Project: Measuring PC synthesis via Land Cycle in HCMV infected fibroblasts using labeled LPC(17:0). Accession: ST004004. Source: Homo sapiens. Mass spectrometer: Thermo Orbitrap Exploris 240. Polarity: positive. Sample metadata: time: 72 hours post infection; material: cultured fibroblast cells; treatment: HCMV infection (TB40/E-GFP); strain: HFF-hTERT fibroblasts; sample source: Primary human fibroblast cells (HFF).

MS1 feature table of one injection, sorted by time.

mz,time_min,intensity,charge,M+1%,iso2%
368.3885,6.95,5.4e5,-,-,-
702.5873,6.95,5.0e5,-,-,-
918.6047,6.95,4.3e5,1,76,-
766.5945,6.95,2.6e5,1,65,-
734.5682,6.95,2.5e5,-,-,-
924.5638,6.95,2.1e5,-,-,-
542.4262,6.95,1.3e5,-,-,-
708.5439,6.96,8.5e5,-,-,-
820.5066,6.96,3.9e5,1,79,-
668.6181,6.96,3.5e5,-,-,-
453.3937,6.96,2.5e5,-,-,-
751.5714,6.96,2.3e5,-,-,-
798.5037,6.96,2.3e5,-,-,-
858.5235,6.96,2.1e5,-,-,-
835.6002,6.96,1.2e5,-,-,-
782.5085,6.96,1.2e5,-,-,-
385.3465,6.97,4.5e5,-,-,-
804.5593,6.97,3.7e5,-,-,-
712.4878,6.97,3.6e5,1,64,-
449.3965,6.97,2.6e5,-,-,-
912.6376,6.97,2.0e5,-,-,-
782.5301,6.97,1.8e5,-,-,-
835.5269,6.97,1.5e5,-,-,-
693.6131,6.99,3.7e5,1,60,-
530.4203,6.99,3.3e5,-,-,-
825.5393,6.99,2.5e5,-,-,-
698.6284,6.99,1.5e5,-,-,-
933.5423,7.00,6.2e5,1,55,-
777.5253,7.00,4.6e5,-,-,-
843.5845,7.00,3.1e5,-,-,-
1066.7241,7.00,2.9e5,1,45,-
909.5420,7.00,2.7e5,-,-,-
735.6001,7.00,2.4e5,-,-,-
437.2725,7.00,2.2e5,-,-,-
916.5917,7.00,1.1e5,-,-,-
773.5845,7.01,7.8e5,-,-,-
803.5561,7.01,7.0e5,-,-,-
1195.8197,7.01,5.1e5,-,-,-
752.5423,7.01,5.1e5,-,-,-
990.6989,7.01,2.5e5,-,-,-
780.5706,7.01,2.3e5,-,-,-
762.5645,7.01,1.9e5,-,-,-
422.2173,7.01,1.6e5,-,-,-
1483.9361,7.03,6.6e5,1,76,40
677.5820,7.03,5.1e5,1,59,-
1488.8903,7.03,4.4e5,1,60,-
807.5580,7.03,3.7e5,1,62,-
610.5809,7.03,3.1e5,-,-,-
911.6364,7.03,2.5e5,-,-,-
558.4855,7.03,1.7e5,-,-,-
687.1997,7.03,1.4e5,-,-,-
776.5216,7.04,8.7e5,-,-,-
1466.9090,7.04,8.2e5,1,96,49
805.5736,7.04,5.0e5,-,-,-
1194.8161,7.04,4.2e5,-,-,-
1259.7959,7.04,3.8e5,-,-,-
796.5476,7.04,3.5e5,-,-,-
724.5266,7.04,3.5e5,-,-,-
813.5741,7.04,3.2e5,-,-,-
790.5942,7.04,2.9e5,-,-,-
887.6362,7.04,2.7e5,-,-,-
492.4260,7.04,2.3e5,-,-,-
700.5274,7.04,2.2e5,-,-,-
800.5296,7.04,1.8e5,-,-,-
709.5534,7.04,1.8e5,-,-,-
559.4908,7.04,1.1e5,-,-,-
800.5433,7.06,6.8e5,1,60,-
484.2690,7.06,6.7e5,1,28,-
837.5442,7.06,6.5e5,-,-,-
826.5585,7.06,6.1e5,1,54,-
831.5858,7.06,5.3e5,1,62,-
748.5113,7.06,4.8e5,-,-,-
496.3612,7.06,4.0e5,-,-,-
823.5281,7.06,3.2e5,-,-,-
695.5377,7.06,2.4e5,-,-,-
419.2428,7.06,2.3e5,-,-,-
662.4998,7.06,2.3e5,-,-,-
596.5657,7.07,9.2e5,1,38,-
791.5617,7.07,8.3e5,-,-,-
769.5546,7.07,7.1e5,-,-,-
865.7005,7.07,6.7e5,1,47,-
779.5370,7.07,5.3e5,1,33,-
792.6100,7.07,5.2e5,1,37,-
812.6161,7.07,5.0e5,1,43,-
750.5422,7.07,4.2e5,-,-,-
738.5424,7.07,4.1e5,-,-,-
816.5060,7.07,3.8e5,-,-,-
824.5421,7.07,3.4e5,-,-,-
726.5434,7.07,3.4e5,-,-,-
562.4099,7.07,3.0e5,-,-,-
404.2067,7.07,3.0e5,-,-,-
1309.8358,7.07,2.9e5,-,-,-
688.5272,7.07,2.8e5,-,-,-
520.3631,7.07,2.6e5,-,-,-
746.5107,7.07,2.4e5,-,-,-
891.6785,7.07,2.4e5,-,-,-
395.2257,7.07,2.0e5,-,-,-
575.5030,7.08,6.7e5,1,38,-
497.3576,7.08,5.2e5,-,-,-
838.5582,7.08,5.0e5,1,60,-
